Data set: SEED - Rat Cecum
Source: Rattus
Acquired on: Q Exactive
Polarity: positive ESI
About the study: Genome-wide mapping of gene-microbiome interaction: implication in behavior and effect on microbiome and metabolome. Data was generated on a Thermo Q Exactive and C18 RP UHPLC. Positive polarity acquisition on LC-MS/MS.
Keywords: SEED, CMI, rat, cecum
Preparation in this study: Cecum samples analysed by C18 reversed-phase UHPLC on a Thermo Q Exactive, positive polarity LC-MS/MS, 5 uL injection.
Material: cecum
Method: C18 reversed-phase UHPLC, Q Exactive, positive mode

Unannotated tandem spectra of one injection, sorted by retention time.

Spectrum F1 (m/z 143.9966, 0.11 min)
strong (>30%): 122.0191 120.0234 84.9597
medium (5-30%): 121.9659 102.9702 97.0075
weak (<5%): 102.9481 102.0130

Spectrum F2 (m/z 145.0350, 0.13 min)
strong (>30%): 122.0191
medium (5-30%): 121.9660 97.0074 84.9597

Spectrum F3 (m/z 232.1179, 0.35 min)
strong (>30%): 232.1150 214.1068 186.1122 168.1017 101.0596 90.0547 84.0807
medium (5-30%): 204.1227 196.0961 186.0773 172.0967 150.0917 134.0269 131.0578 130.0861 130.0497 128.0703 116.0702 114.0912 114.0662 114.0548 100.0757 87.0439 86.0964 86.0600 85.0649 85.0284 84.0444 72.0809 70.0654 55.0547
weak (<5%): 140.1068 140.0704 98.0600 97.0284 81.0336

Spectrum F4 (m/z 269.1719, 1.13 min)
strong (>30%): 269.1721
medium (5-30%): 203.0068 78.0722

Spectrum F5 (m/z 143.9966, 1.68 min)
strong (>30%): 122.0190 120.0233 84.9596
medium (5-30%): 121.9659 102.9700 102.0128 97.0073

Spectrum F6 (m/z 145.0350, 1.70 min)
strong (>30%): 122.0190
medium (5-30%): 121.9658 97.0076 84.9597
weak (<5%): 102.9701

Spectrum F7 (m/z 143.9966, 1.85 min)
strong (>30%): 122.0190 120.0233 84.9596
medium (5-30%): 121.9658 102.9698 102.0129 97.0075 78.9970

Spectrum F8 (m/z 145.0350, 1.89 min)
strong (>30%): 122.0190
medium (5-30%): 121.9659 97.0075 84.9596

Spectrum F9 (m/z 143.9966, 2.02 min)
strong (>30%): 122.0190 120.0233 84.9596
medium (5-30%): 121.9659 102.9700 102.0128 97.0074
weak (<5%): 120.9806

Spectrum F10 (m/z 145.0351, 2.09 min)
strong (>30%): 122.0190
medium (5-30%): 121.9659 97.0075 84.9596 62.9293
weak (<5%): 104.0083

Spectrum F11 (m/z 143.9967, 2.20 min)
strong (>30%): 122.0190 120.0234 84.9597
medium (5-30%): 121.9660 102.9701 102.0130 97.0074

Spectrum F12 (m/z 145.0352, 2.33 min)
strong (>30%): 122.0191
medium (5-30%): 121.9660 97.0078 84.9597

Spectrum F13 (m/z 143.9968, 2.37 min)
strong (>30%): 122.0190 120.0234 84.9597
medium (5-30%): 121.9658 120.9807 102.9702 102.0131 97.0077

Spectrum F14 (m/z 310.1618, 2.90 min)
strong (>30%): 310.1624
medium (5-30%): 62.9631

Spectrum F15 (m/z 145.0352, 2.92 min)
strong (>30%): 122.0190 121.9660
medium (5-30%): 97.0076 84.9596 62.9294
weak (<5%): 103.9555

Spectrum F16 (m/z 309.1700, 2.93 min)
strong (>30%): 309.1678
medium (5-30%): 253.9125 101.1152

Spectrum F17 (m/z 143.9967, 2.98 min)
strong (>30%): 122.0190 121.9660 120.0234 84.9596
medium (5-30%): 120.9806 103.9553 102.9699 102.0129 97.0075 78.9971

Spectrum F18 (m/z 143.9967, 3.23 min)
strong (>30%): 122.0190 121.9657 120.0233 84.9596
medium (5-30%): 102.9701 102.0130 97.0074 62.9294
weak (<5%): 120.9806

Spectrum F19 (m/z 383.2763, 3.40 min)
strong (>30%): 383.2753
medium (5-30%): 308.7282 226.0454 215.9931 106.9669 90.8957

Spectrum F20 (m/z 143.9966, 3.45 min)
strong (>30%): 122.0190 121.9660 120.0234 84.9596
medium (5-30%): 102.9702 102.0130 97.0075 79.0176 62.9293

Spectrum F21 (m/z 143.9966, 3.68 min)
strong (>30%): 122.0191 121.9659 120.0234 84.9597
medium (5-30%): 102.9702 102.0129 97.0075 62.9294 60.9580
weak (<5%): 128.0616 79.0181 78.9971

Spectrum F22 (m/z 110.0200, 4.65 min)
strong (>30%): 87.0039
medium (5-30%): 96.0091 77.9988 67.0544
weak (<5%): 72.9373

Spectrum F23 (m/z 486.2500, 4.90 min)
strong (>30%): 463.2356 445.2238
medium (5-30%): 469.0783 464.2383

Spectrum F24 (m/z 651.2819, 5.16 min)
strong (>30%): 365.1152 180.1015
medium (5-30%): 651.2823 472.1871 366.1171 359.1041 347.1044 333.1265 329.0927
weak (<5%): 293.0941

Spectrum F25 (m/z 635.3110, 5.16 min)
strong (>30%): 349.1427
medium (5-30%): 510.2283 456.2126 385.1427 367.1534 350.1473 343.1412 331.1338 242.0698 224.0592
weak (<5%): 180.1023

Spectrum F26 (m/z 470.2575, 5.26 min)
strong (>30%): 447.2402 429.2297
medium (5-30%): 448.2435
weak (<5%): 443.9699 279.9096 276.1788 80.9478

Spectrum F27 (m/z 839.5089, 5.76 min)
strong (>30%): 429.2077 411.1974
medium (5-30%): 447.2173 430.2114 427.1929 412.2003 409.1805

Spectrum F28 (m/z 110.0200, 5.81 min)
strong (>30%): 87.0039
medium (5-30%): 96.0092 77.9987 67.0545

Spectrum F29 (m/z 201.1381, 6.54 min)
strong (>30%): 201.1378
weak (<5%): 65.9858

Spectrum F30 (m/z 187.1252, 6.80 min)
strong (>30%): 187.1225 88.0214
medium (5-30%): 145.1011 80.9004 60.0431
weak (<5%): 122.9641 80.9870

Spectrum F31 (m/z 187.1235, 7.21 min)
strong (>30%): 187.1224
medium (5-30%): 122.9640 88.0213
weak (<5%): 146.1272 141.1586 119.9459 83.0853 82.8844 77.9400

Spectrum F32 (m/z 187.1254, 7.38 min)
strong (>30%): 187.1224
medium (5-30%): 122.9644 88.0215
weak (<5%): 131.0848 106.1277 72.0825 70.9963

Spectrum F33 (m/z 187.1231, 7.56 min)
strong (>30%): 187.1224
medium (5-30%): 122.9642 88.0215 83.0855
weak (<5%): 181.0182 135.1053

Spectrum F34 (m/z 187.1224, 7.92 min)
strong (>30%): 187.1224
medium (5-30%): 122.9641 88.0214
weak (<5%): 83.0856 77.8886

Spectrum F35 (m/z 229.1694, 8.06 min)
strong (>30%): 229.1700
weak (<5%): 166.9214

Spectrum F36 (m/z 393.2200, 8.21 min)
strong (>30%): 329.1759 311.1667
medium (5-30%): 348.1911 347.1877 330.1809 327.1608 309.1508 307.1345
weak (<5%): 70.9582

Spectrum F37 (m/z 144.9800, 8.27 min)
strong (>30%): 121.9659
medium (5-30%): 103.9553 62.9293
weak (<5%): 144.9820

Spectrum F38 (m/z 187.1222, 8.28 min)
strong (>30%): 187.1225
medium (5-30%): 122.9639 88.0215
weak (<5%): 181.0352 145.9796 83.0851

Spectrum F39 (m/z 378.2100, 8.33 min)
strong (>30%): 355.1927 337.1816 335.1650
medium (5-30%): 338.1845 333.1507

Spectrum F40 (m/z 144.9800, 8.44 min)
strong (>30%): 121.9659
medium (5-30%): 103.9553 62.9293
